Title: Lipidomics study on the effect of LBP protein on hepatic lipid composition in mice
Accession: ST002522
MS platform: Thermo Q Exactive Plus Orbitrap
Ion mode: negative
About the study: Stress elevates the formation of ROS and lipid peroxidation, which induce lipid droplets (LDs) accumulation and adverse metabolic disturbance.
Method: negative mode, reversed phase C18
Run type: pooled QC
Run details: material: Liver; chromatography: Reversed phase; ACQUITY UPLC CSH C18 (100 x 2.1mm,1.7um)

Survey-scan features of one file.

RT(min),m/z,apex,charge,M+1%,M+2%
10.44,885.5501,3.6e5,1,60,-
10.44,1233.7336,3.5e5,1,67,-
10.44,722.5139,3.1e5,-,-,-
10.44,878.5149,2.4e5,-,-,-
10.44,572.4826,1.6e5,-,-,-
10.44,858.5253,1.4e5,1,86,-
10.44,480.3092,1.4e5,-,-,-
10.44,746.5129,1.3e5,-,-,-
10.44,311.2226,1.2e5,-,-,-
10.44,902.5154,1.0e5,-,-,-
10.46,613.5168,1.0e6,1,35,-
10.46,711.5215,8.6e5,1,43,14
10.46,1099.2728,8.3e5,-,-,-
10.46,764.5225,7.8e5,-,-,-
10.46,819.5715,5.1e5,-,-,-
10.46,550.5203,4.9e5,-,-,-
10.46,739.5115,4.6e5,-,-,-
10.46,740.5228,4.3e5,1,42,-
10.46,715.5118,3.3e5,-,-,-
10.46,223.0279,3.1e5,-,-,-
10.46,788.5229,2.8e5,1,51,-
10.46,748.5270,2.6e5,1,53,-
10.46,797.5901,2.4e5,-,-,-
10.46,667.4983,2.2e5,-,-,-
10.46,236.1051,1.6e5,-,-,-
10.46,710.5044,1.5e5,-,-,-
10.46,311.2017,1.3e5,-,-,-
10.46,243.1600,8.5e4,-,-,-
10.48,701.4919,1.4e6,1,61,35
10.48,754.5319,7.8e5,-,-,-
10.48,866.6279,6.6e5,1,47,-
10.48,848.5427,5.3e5,1,69,-
10.48,828.5737,4.2e5,-,-,-
10.48,851.5634,3.9e5,1,66,-
10.48,844.5477,2.3e5,-,-,-
10.48,1525.1066,1.3e5,-,-,-
10.48,328.2362,8.9e4,-,-,-
10.48,299.9189,8.9e4,-,-,-
10.50,805.5810,8.6e5,-,-,-
10.50,765.4414,5.2e5,-,-,-
10.50,814.5969,3.2e5,-,-,-
10.50,762.5447,2.8e5,-,-,-
10.50,574.4987,2.7e5,-,-,-
10.50,922.5818,1.4e5,-,-,-
10.50,730.5751,1.1e5,-,-,-
10.50,261.1343,1.1e5,-,-,-
10.50,314.2418,8.3e4,-,-,-
10.52,810.5991,4.3e5,1,55,-
10.52,928.5318,2.1e5,-,-,-
10.52,341.2696,1.0e5,-,-,-
10.52,391.2254,8.3e4,-,-,-
10.52,775.5945,8.2e4,-,-,-
10.55,674.5137,9.3e5,1,36,13
10.55,779.5742,7.6e5,-,-,-
10.55,626.5373,4.7e5,1,35,-
10.55,1586.1147,4.1e5,1,87,-
10.55,912.5956,3.9e5,-,-,-
10.55,892.4800,3.8e5,1,50,-
10.55,1560.1016,2.1e5,1,86,-
10.55,1592.1631,2.0e5,-,-,-
10.55,1537.1061,1.7e5,-,-,-
10.55,829.5787,1.5e5,-,-,-
10.55,693.5126,1.5e5,1,62,-
10.55,616.5093,1.4e5,-,-,-
10.55,211.1521,1.2e5,-,-,-
10.55,1580.1596,1.2e5,-,-,-
10.55,221.1178,9.3e4,-,-,-
10.55,257.1758,8.1e4,-,-,-
10.57,906.6236,1.3e6,1,67,-
10.57,1562.1147,4.8e5,1,81,33
10.57,950.6115,3.6e5,1,43,-
10.57,301.1659,1.7e5,-,-,-
10.57,738.5440,1.6e5,-,-,-
10.57,291.0411,8.0e4,-,-,-
10.59,746.5491,3.2e5,1,37,-
10.59,1538.1157,3.0e5,-,-,-
10.59,868.4797,2.8e5,-,-,-
10.59,892.6449,2.0e5,-,-,-
10.59,521.4934,1.4e5,-,-,-
10.59,1133.7042,1.2e5,-,-,-
10.59,798.5273,9.4e4,-,-,-
10.62,622.5424,7.3e5,1,47,-
10.62,803.6293,4.1e5,-,-,-
10.62,1520.1037,3.5e5,1,70,-
10.62,926.6130,2.7e5,-,-,-
10.62,800.4537,8.3e4,-,-,-
10.64,786.6099,3.6e5,1,50,-
10.64,1544.1062,1.5e5,1,74,-
10.66,1502.0958,6.3e5,1,86,45
10.66,850.4697,6.0e5,1,55,20
10.66,1533.1089,4.3e5,-,-,-
10.66,886.5165,1.7e5,-,-,-
10.66,1519.0930,1.6e5,-,-,-
10.66,1529.1164,1.6e5,-,-,-
10.68,816.6131,1.5e6,1,49,9
10.68,848.5431,9.4e5,1,46,-
10.68,908.6372,4.9e5,1,57,-
10.68,676.5459,3.5e5,1,37,-
10.68,740.6058,3.4e5,-,-,-
10.68,844.5488,3.4e5,1,46,-
